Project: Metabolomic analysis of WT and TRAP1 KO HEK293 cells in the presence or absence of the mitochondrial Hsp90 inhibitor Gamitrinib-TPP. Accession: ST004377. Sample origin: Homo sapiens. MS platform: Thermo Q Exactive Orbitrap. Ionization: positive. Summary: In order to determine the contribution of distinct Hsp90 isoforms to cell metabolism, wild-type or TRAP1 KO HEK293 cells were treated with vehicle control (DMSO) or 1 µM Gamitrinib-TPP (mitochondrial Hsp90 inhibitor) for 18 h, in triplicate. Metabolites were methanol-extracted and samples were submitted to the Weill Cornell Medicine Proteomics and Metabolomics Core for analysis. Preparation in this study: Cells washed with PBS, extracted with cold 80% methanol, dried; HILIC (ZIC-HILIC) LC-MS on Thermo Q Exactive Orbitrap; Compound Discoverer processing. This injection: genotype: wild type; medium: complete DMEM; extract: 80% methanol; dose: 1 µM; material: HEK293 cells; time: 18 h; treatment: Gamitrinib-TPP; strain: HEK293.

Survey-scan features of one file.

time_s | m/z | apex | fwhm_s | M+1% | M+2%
661 | 142.086 | 4.6e4 | 15 | - | -
661 | 114.055 | 4.5e4 | 15 | - | -
661 | 96.056 | 3.8e4 | 27 | - | -
661 | 124.076 | 3.4e4 | 5 | - | -
661 | 322.106 | 3.4e4 | 10 | - | -
661 | 113.046 | 3.1e4 | 9 | - | -
661 | 221.038 | 2.9e4 | 9 | - | -
661 | 166.107 | 2.9e4 | 31 | - | -
661 | 140.082 | 2.4e4 | 31 | - | -
662 | 99.055 | 1.0e5 | 32 | - | -
662 | 175.119 | 6.3e4 | 26 | - | -
662 | 158.096 | 6.2e4 | 27 | - | -
662 | 144.138 | 5.7e4 | 21 | - | -
662 | 328.043 | 5.5e4 | 17 | - | -
662 | 172.169 | 4.3e4 | 41 | - | -
662 | 158.117 | 4.1e4 | 10 | - | -
662 | 485.146 | 2.9e4 | 10 | - | -
662 | 151.086 | 2.8e4 | 26 | - | -
662 | 134.058 | 2.7e4 | 9 | - | -
662 | 198.168 | 2.5e4 | 28 | - | -
662 | 141.102 | 2.3e4 | 12 | - | -
662 | 412.106 | 2.2e4 | 5 | - | -
663 | 103.087 | 2.3e5 | 21 | - | -
663 | 227.102 | 8.0e4 | 10 | - | -
663 | 162.112 | 5.8e4 | 6 | - | -
663 | 500.162 | 5.7e4 | 11 | - | -
663 | 116.107 | 5.6e4 | 28 | - | -
663 | 276.166 | 4.6e4 | 10 | - | -
663 | 133.105 | 4.6e4 | 27 | - | -
663 | 112.087 | 4.4e4 | 15 | - | -
663 | 200.023 | 3.8e4 | 15 | - | -
663 | 111.092 | 3.7e4 | 26 | - | -
663 | 172.097 | 3.6e4 | 12 | - | -
663 | 167.081 | 3.6e4 | 26 | - | -
663 | 122.081 | 3.6e4 | 9 | - | -
663 | 148.097 | 3.4e4 | 14 | - | -
663 | 168.077 | 2.6e4 | 28 | - | -
664 | 156.070 | 9.7e4 | 19 | - | -
664 | 156.071 | 9.5e4 | 12 | - | -
664 | 169.133 | 4.7e4 | 35 | - | -
664 | 127.087 | 4.4e4 | 27 | - | -
664 | 228.196 | 4.1e4 | 32 | - | -
664 | 231.097 | 3.5e4 | 18 | - | -
664 | 100.039 | 3.5e4 | 26 | - | -
664 | 170.117 | 3.4e4 | 23 | - | -
664 | 288.119 | 3.3e4 | 13 | - | -
664 | 82.052 | 2.8e4 | 10 | - | -
664 | 307.065 | 2.7e4 | 12 | - | -
664 | 386.146 | 2.7e4 | 7 | - | -
664 | 136.089 | 2.6e4 | 33 | - | -
664 | 724.081 | 2.5e4 | 9 | - | -
664 | 115.050 | 2.2e4 | 5 | - | -
664 | 73.901 | 1.9e4 | 7 | - | -
666 | 639.233 | 1.8e5 | 9 | 31 | -
666 | 189.087 | 1.4e5 | 15 | - | -
666 | 73.789 | 1.2e5 | 12 | - | -
666 | 333.176 | 1.0e5 | 11 | - | -
666 | 661.215 | 8.8e4 | 10 | - | -
666 | 246.079 | 8.5e4 | 22 | - | -
666 | 172.060 | 7.0e4 | 13 | - | -
666 | 211.069 | 6.6e4 | 14 | - | -
666 | 411.051 | 6.0e4 | 12 | - | -
666 | 150.091 | 5.6e4 | 32 | - | -
666 | 363.187 | 5.5e4 | 9 | - | -
666 | 73.788 | 5.0e4 | 13 | - | -
666 | 112.076 | 4.9e4 | 31 | - | -
666 | 77.281 | 4.6e4 | 12 | - | -
666 | 230.186 | 4.0e4 | 13 | - | -
666 | 702.071 | 3.7e4 | 15 | - | -
666 | 134.081 | 3.6e4 | 13 | - | -
666 | 79.990 | 3.5e4 | 23 | - | -
666 | 120.056 | 3.3e4 | 32 | - | -
666 | 683.196 | 3.3e4 | 7 | - | -
666 | 144.102 | 3.3e4 | 25 | - | -
666 | 994.218 | 3.2e4 | 10 | - | -
666 | 373.322 | 3.1e4 | 20 | - | -
666 | 164.136 | 2.9e4 | 25 | - | -
666 | 764.075 | 2.5e4 | 10 | - | -
666 | 269.110 | 2.2e4 | 9 | - | -
666 | 141.091 | 1.9e4 | 10 | - | -
667 | 222.055 | 2.5e5 | 41 | - | -
667 | 162.076 | 1.3e5 | 29 | - | -
667 | 542.199 | 8.3e4 | 10 | - | -
667 | 287.121 | 7.6e4 | 12 | - | -
667 | 320.218 | 7.3e4 | 19 | - | -
667 | 124.024 | 3.8e4 | 28 | - | -
667 | 409.088 | 3.8e4 | 5 | - | -
667 | 224.088 | 3.7e4 | 20 | - | -
667 | 188.128 | 3.2e4 | 33 | - | -
667 | 178.071 | 3.1e4 | 12 | - | -
667 | 157.133 | 3.0e4 | 25 | - | -
667 | 82.776 | 3.0e4 | 11 | - | -
667 | 320.091 | 2.7e4 | 11 | - | -
667 | 228.232 | 2.3e4 | 15 | - | -
667 | 186.185 | 2.1e4 | 11 | - | -
668 | 183.061 | 9.7e4 | 37 | - | -
668 | 266.123 | 8.1e4 | 11 | - | -
668 | 139.050 | 6.2e4 | 33 | - | -
668 | 369.067 | 6.0e4 | 16 | - | -
668 | 140.002 | 4.8e4 | 29 | - | -
668 | 237.196 | 3.7e4 | 21 | - | -
668 | 159.168 | 3.6e4 | 29 | - | -
668 | 387.106 | 3.4e4 | 10 | - | -
668 | 365.137 | 3.3e4 | 10 | - | -
668 | 329.041 | 3.3e4 | 15 | - | -
668 | 513.062 | 3.1e4 | 6 | - | -
668 | 304.175 | 2.9e4 | 21 | - | -
668 | 457.067 | 2.7e4 | 10 | - | -
668 | 175.108 | 2.6e4 | 7 | - | -
668 | 231.143 | 2.5e4 | 19 | - | -
668 | 434.088 | 2.2e4 | 5 | - | -
668 | 127.112 | 1.8e4 | 9 | - | -
669 | 435.085 | 7.9e4 | 14 | - | -
669 | 249.096 | 5.8e4 | 15 | - | -
669 | 248.160 | 4.6e4 | 16 | - | -
669 | 150.076 | 4.4e4 | 14 | - | -
669 | 129.102 | 3.6e4 | 29 | - | -
669 | 389.177 | 3.5e4 | 14 | - | -
669 | 204.134 | 3.4e4 | 16 | - | -
669 | 193.002 | 1.9e4 | 11 | - | -
671 | 207.972 | 6.8e4 | 14 | - | -
671 | 323.144 | 6.7e4 | 12 | - | -
671 | 238.045 | 6.2e4 | 11 | - | -
671 | 480.117 | 3.6e4 | 10 | - | -
671 | 479.246 | 3.1e4 | 19 | - | -
671 | 361.100 | 2.9e4 | 8 | - | -
671 | 180.102 | 2.8e4 | 28 | - | -
671 | 318.065 | 2.8e4 | 10 | - | -
671 | 154.061 | 2.7e4 | 21 | - | -
671 | 245.042 | 2.7e4 | 16 | - | -
671 | 295.065 | 2.7e4 | 6 | - | -
671 | 310.035 | 2.5e4 | 10 | - | -
671 | 137.065 | 2.4e4 | 21 | - | -
671 | 164.143 | 2.1e4 | 10 | - | -
672 | 216.063 | 2.1e5 | 15 | - | -
672 | 345.127 | 6.6e4 | 14 | - | -
672 | 254.069 | 2.5e4 | 15 | - | -
673 | 277.038 | 7.1e4 | 10 | - | -
673 | 316.043 | 4.5e4 | 11 | - | -
673 | 246.156 | 4.4e4 | 21 | - | -
673 | 331.964 | 3.6e4 | 10 | - | -
673 | 169.079 | 2.8e4 | 34 | - | -
673 | 267.024 | 2.7e4 | 9 | - | -
673 | 260.027 | 2.4e4 | 6 | - | -
673 | 202.123 | 2.1e4 | 22 | - | -
673 | 164.029 | 2.0e4 | 10 | - | -
674 | 294.061 | 2.7e5 | 11 | - | -
674 | 88.039 | 9.9e4 | 17 | - | -
674 | 381.079 | 3.5e4 | 14 | - | -
674 | 290.065 | 3.5e4 | 8 | - | -
674 | 142.948 | 3.1e4 | 19 | - | -
674 | 172.072 | 2.8e4 | 12 | - | -
674 | 255.044 | 2.8e4 | 8 | - | -
674 | 209.969 | 2.2e4 | 11 | - | -
674 | 206.027 | 1.9e4 | 15 | - | -
674 | 200.041 | 1.8e4 | 5 | - | -
676 | 282.056 | 2.6e5 | 10 | 10 | -
676 | 214.059 | 1.8e5 | 10 | - | -
676 | 180.159 | 5.4e4 | 28 | - | -
676 | 165.988 | 4.5e4 | 11 | - | -
676 | 310.056 | 4.5e4 | 10 | - | -
676 | 393.297 | 4.1e4 | 28 | - | -
676 | 184.027 | 3.9e4 | 10 | - | -
676 | 298.030 | 3.3e4 | 9 | - | -
676 | 241.029 | 3.1e4 | 8 | - | -
676 | 351.212 | 3.0e4 | 15 | - | -
676 | 364.047 | 2.9e4 | 10 | - | -
676 | 409.079 | 2.9e4 | 8 | - | -
676 | 155.081 | 2.6e4 | 29 | - | -
676 | 710.095 | 2.3e4 | 9 | - | -
676 | 239.149 | 2.0e4 | 23 | - | -
676 | 261.071 | 2.0e4 | 11 | - | -
677 | 688.114 | 7.7e4 | 11 | 29 | -
677 | 370.052 | 5.4e4 | 10 | - | -
677 | 360.138 | 4.9e4 | 11 | - | -
677 | 330.129 | 3.4e4 | 11 | - | -
677 | 312.066 | 3.4e4 | 8 | - | -
677 | 168.123 | 2.9e4 | 16 | - | -
677 | 188.040 | 2.6e4 | 11 | - | -
677 | 143.031 | 2.4e4 | 9 | - | -
677 | 146.019 | 2.4e4 | 16 | - | -
677 | 108.054 | 2.2e4 | 14 | - | -
677 | 332.038 | 2.1e4 | 5 | - | -
677 | 121.086 | 2.0e4 | 9 | - | -
677 | 164.107 | 2.0e4 | 18 | - | -
677 | 159.065 | 2.0e4 | 17 | - | -
677 | 140.032 | 1.9e4 | 8 | - | -
677 | 113.046 | 1.9e4 | 15 | - | -
677 | 89.107 | 1.8e4 | 9 | - | -
677 | 187.180 | 1.8e4 | 16 | - | -
677 | 213.016 | 1.8e4 | 8 | - | -
677 | 129.127 | 1.7e4 | 16 | - | -
678 | 374.036 | 1.7e5 | 10 | 14 | -
678 | 202.071 | 1.0e5 | 14 | - | -
678 | 139.027 | 7.1e4 | 17 | - | -
678 | 146.980 | 6.5e4 | 24 | - | -
678 | 164.092 | 5.3e4 | 16 | - | -
678 | 118.050 | 2.8e4 | 14 | - | -
678 | 133.097 | 2.8e4 | 14 | - | -
678 | 184.108 | 2.2e4 | 16 | - | -
678 | 100.050 | 2.2e4 | 17 | - | -
678 | 154.123 | 2.2e4 | 12 | - | -
678 | 204.123 | 2.2e4 | 14 | - | -
678 | 186.185 | 2.1e4 | 15 | - | -
678 | 203.183 | 2.1e4 | 20 | - | -
678 | 102.066 | 1.9e4 | 11 | - | -
678 | 352.111 | 1.8e4 | 7 | - | -
678 | 186.112 | 1.7e4 | 9 | - | -
679 | 131.118 | 1.0e5 | 34 | - | -
679 | 270.064 | 9.9e4 | 14 | - | -
679 | 368.029 | 7.4e4 | 11 | - | -
679 | 204.086 | 4.8e4 | 20 | - | -
679 | 79.021 | 4.6e4 | 25 | - | -
679 | 589.140 | 4.2e4 | 6 | - | -
679 | 390.011 | 3.8e4 | 6 | - | -
679 | 112.051 | 3.4e4 | 15 | - | -
679 | 178.123 | 2.4e4 | 28 | - | -
679 | 638.193 | 2.3e4 | 9 | - | -
679 | 174.112 | 2.3e4 | 13 | - | -
679 | 359.192 | 1.8e4 | 9 | - | -
679 | 153.102 | 1.8e4 | 7 | - | -
681 | 681.120 | 9.5e4 | 10 | - | -
681 | 208.075 | 7.1e4 | 33 | - | -
681 | 361.171 | 5.9e4 | 10 | - | -
681 | 366.109 | 5.2e4 | 14 | - | -
681 | 408.050 | 4.8e4 | 18 | - | -
681 | 177.100 | 4.7e4 | 11 | - | -
681 | 200.103 | 4.1e4 | 10 | - | -
681 | 128.953 | 3.4e4 | 10 | - | -
681 | 443.140 | 3.1e4 | 8 | - | -
681 | 392.287 | 3.1e4 | 23 | - | -
681 | 483.187 | 2.8e4 | 6 | - | -
681 | 125.082 | 2.3e4 | 17 | - | -
681 | 84.057 | 2.0e4 | 9 | - | -
682 | 251.069 | 2.3e5 | 12 | - | -
682 | 317.095 | 2.0e5 | 13 | - | -
682 | 234.097 | 1.2e5 | 13 | - | -
682 | 136.076 | 9.4e4 | 34 | - | -
682 | 113.071 | 5.5e4 | 26 | - | -
682 | 280.139 | 5.3e4 | 16 | - | -
682 | 419.188 | 4.8e4 | 10 | - | -
682 | 172.116 | 3.9e4 | 37 | - | -
682 | 70.065 | 3.8e4 | 23 | - | -
682 | 218.150 | 3.1e4 | 16 | - | -
682 | 157.097 | 2.8e4 | 24 | - | -
682 | 171.138 | 2.5e4 | 19 | - | -
682 | 127.061 | 2.4e4 | 33 | - | -
682 | 260.135 | 2.4e4 | 13 | - | -
683 | 84.044 | 2.3e5 | 5 | - | -
683 | 76.021 | 1.6e5 | 5 | - | -
683 | 194.118 | 1.6e5 | 484 | - | -
683 | 166.086 | 1.0e5 | 45 | - | -
683 | 333.070 | 5.5e4 | 11 | - | -
683 | 199.039 | 5.0e4 | 26 | - | -
683 | 675.110 | 3.8e4 | 14 | - | -
683 | 274.274 | 3.7e4 | 7 | - | -
683 | 308.146 | 3.6e4 | 11 | - | -
683 | 163.053 | 3.5e4 | 27 | - | -
683 | 367.208 | 3.1e4 | 6 | - | -
684 | 323.101 | 1.8e5 | 16 | - | -
684 | 340.081 | 1.1e5 | 12 | - | -
684 | 247.166 | 1.1e5 | 45 | - | -
684 | 94.053 | 5.6e4 | 6 | - | -
684 | 313.114 | 4.9e4 | 13 | - | -
684 | 253.111 | 4.3e4 | 16 | - | -
684 | 160.097 | 4.1e4 | 28 | - | -
684 | 304.059 | 3.5e4 | 11 | - | -
684 | 244.191 | 3.4e4 | 33 | - | -
684 | 227.060 | 3.2e4 | 24 | - | -
684 | 223.058 | 3.1e4 | 25 | - | -
685 | 291.065 | 1.3e5 | 14 | - | -
685 | 190.107 | 1.1e5 | 21 | - | -
685 | 360.150 | 1.0e5 | 23 | - | -
685 | 241.049 | 8.5e4 | 32 | - | -
685 | 966.220 | 6.7e4 | 10 | - | -
685 | 142.123 | 6.1e4 | 37 | - | -
685 | 477.141 | 5.6e4 | 7 | - | -
685 | 630.186 | 4.7e4 | 5 | - | -
685 | 573.105 | 4.6e4 | 5 | - | -
685 | 105.822 | 4.5e4 | 7 | - | -
685 | 173.092 | 4.3e4 | 6 | - | -
685 | 241.129 | 4.0e4 | 10 | - | -
685 | 301.188 | 3.8e4 | 11 | - | -
685 | 262.139 | 3.4e4 | 10 | - | -
687 | 77.021 | 2.0e5 | 15 | - | -
687 | 162.022 | 1.7e5 | 15 | - | -
687 | 386.068 | 1.5e5 | 13 | - | -
687 | 177.033 | 1.5e5 | 11 | - | -
687 | 199.180 | 7.0e4 | 29 | - | -
687 | 258.110 | 6.5e4 | 13 | - | -
687 | 329.193 | 5.4e4 | 15 | - | -
687 | 520.182 | 5.4e4 | 10 | - | -
687 | 944.237 | 4.9e4 | 13 | 44 | -
687 | 322.070 | 4.6e4 | 10 | - | -
687 | 320.091 | 4.1e4 | 7 | - | -
687 | 325.114 | 2.4e4 | 10 | - | -
687 | 353.123 | 2.3e4 | 8 | - | -
687 | 124.076 | 1.9e4 | 7 | - | -
688 | 245.059 | 1.2e5 | 13 | - | -
688 | 798.240 | 1.2e5 | 9 | - | -
688 | 922.257 | 1.1e5 | 11 | - | -
688 | 76.020 | 8.6e4 | 13 | - | -
688 | 551.124 | 5.7e4 | 9 | - | -
688 | 97.076 | 5.2e4 | 455 | - | -
688 | 236.113 | 5.1e4 | 41 | - | -
688 | 433.204 | 4.4e4 | 7 | - | -
688 | 184.138 | 2.3e4 | 6 | - | -
689 | 76.021 | 2.3e5 | 9 | - | -
689 | 76.039 | 1.4e5 | 33 | - | -
689 | 820.220 | 1.2e5 | 12 | - | -
689 | 229.227 | 1.1e5 | 487 | - | -
689 | 653.128 | 9.5e4 | 14 | - | -
689 | 142.032 | 7.5e4 | 11 | - | -
689 | 343.123 | 7.2e4 | 17 | - | -
689 | 70.794 | 4.6e4 | 12 | - | -
689 | 82.517 | 1.7e4 | 10 | - | -
690 | 428.179 | 2.7e5 | 8 | - | -
690 | 519.179 | 2.3e5 | 15 | - | -
690 | 308.115 | 2.0e5 | 14 | - | -
690 | 395.161 | 9.7e4 | 15 | - | -
690 | 258.090 | 7.6e4 | 13 | - | -
690 | 138.091 | 6.9e4 | 451 | - | -
690 | 136.112 | 6.4e4 | 9 | - | -
690 | 536.165 | 5.2e4 | 26 | - | -
691 | 463.126 | 1.4e5 | 11 | - | -
691 | 184.060 | 1.3e5 | 20 | - | -
691 | 100.112 | 7.5e4 | 7 | - | -
691 | 125.090 | 7.5e4 | 52 | - | -
691 | 134.081 | 6.1e4 | 6 | - | -
691 | 213.142 | 5.7e4 | 7 | - | -
691 | 184.039 | 5.4e4 | 6 | - | -
692 | 125.000 | 2.1e5 | 20 | - | -
692 | 639.153 | 1.6e5 | 15 | - | -
692 | 535.121 | 1.5e5 | 18 | - | -
692 | 427.106 | 1.4e5 | 14 | - | -
692 | 264.054 | 1.2e5 | 11 | - | -
692 | 529.113 | 1.0e5 | 14 | - | -
692 | 241.227 | 6.8e4 | 11 | - | -
694 | 264.047 | 1.8e5 | 20 | - | -
694 | 345.084 | 1.5e5 | 7 | - | -
694 | 490.176 | 1.4e5 | 12 | - | -
694 | 272.171 | 1.2e5 | 12 | - | -
694 | 613.158 | 9.2e4 | 11 | - | -
694 | 477.113 | 8.4e4 | 6 | - | -
694 | 155.118 | 8.2e4 | 5 | - | -
694 | 188.176 | 7.8e4 | 41 | - | -
694 | 336.139 | 3.7e4 | 6 | - | -
695 | 561.197 | 2.6e5 | 14 | 33 | -
695 | 148.045 | 2.1e5 | 15 | - | -
695 | 148.073 | 1.9e5 | 9 | - | -
695 | 148.031 | 1.8e5 | 15 | - | -
695 | 175.071 | 9.3e4 | 9 | - | -
695 | 128.143 | 7.2e4 | 18 | - | -
695 | 436.148 | 3.8e4 | 23 | - | -
695 | 369.144 | 2.6e4 | 11 | - | -
696 | 189.087 | 2.6e5 | 16 | - | -
696 | 617.140 | 2.6e5 | 12 | 27 | -
696 | 130.043 | 1.6e5 | 14 | - | -
696 | 166.026 | 1.4e5 | 17 | - | -
696 | 401.140 | 1.2e5 | 13 | - | -
696 | 112.062 | 1.1e5 | 8 | - | -
696 | 374.036 | 1.1e5 | 24 | - | -
696 | 99.055 | 1.1e5 | 8 | - | -
696 | 172.133 | 9.4e4 | 18 | - | -
696 | 127.073 | 9.1e4 | 7 | - | -
696 | 198.209 | 9.0e4 | 12 | - | -
696 | 85.052 | 7.4e4 | 5 | - | -
697 | 178.024 | 1.1e5 | 20 | - | -
697 | 75.031 | 1.0e5 | 9 | - | -
697 | 98.984 | 9.0e4 | 14 | - | -
697 | 249.108 | 8.5e4 | 8 | - | -
697 | 137.071 | 7.1e4 | 17 | - | -
697 | 298.096 | 4.6e4 | 14 | - | -
698 | 263.054 | 2.3e5 | 22 | - | -
698 | 214.091 | 1.9e5 | 17 | - | -
698 | 639.122 | 1.8e5 | 11 | - | -
698 | 80.049 | 1.5e5 | 13 | - | -
698 | 85.028 | 1.2e5 | 5 | - | -
698 | 108.081 | 1.0e5 | 12 | - | -
698 | 499.108 | 5.0e4 | 14 | - | -
698 | 74.023 | 3.5e4 | 18 | - | -
698 | 92.012 | 2.5e4 | 13 | - | -
700 | 263.049 | 1.8e5 | 18 | - | -
700 | 322.017 | 1.4e5 | 12 | - | -
700 | 597.124 | 1.2e5 | 9 | - | -
700 | 111.055 | 1.1e5 | 447 | - | -
700 | 405.197 | 1.0e5 | 12 | - | -
700 | 164.074 | 7.6e4 | 17 | - | -
700 | 331.126 | 3.5e4 | 13 | - | -
701 | 317.083 | 2.4e5 | 19 | 15 | -
701 | 339.065 | 9.3e4 | 14 | - | -
701 | 130.058 | 8.6e4 | 15 | - | -
701 | 619.105 | 7.2e4 | 9 | - | -
702 | 226.037 | 2.7e5 | 17 | - | -
702 | 148.079 | 2.6e5 | 6 | - | -
702 | 168.032 | 2.1e5 | 14 | - | -
702 | 284.032 | 2.1e5 | 20 | - | -
702 | 471.140 | 1.9e5 | 15 | - | -
702 | 515.104 | 1.7e5 | 14 | - | -
702 | 501.073 | 1.1e5 | 11 | - | -
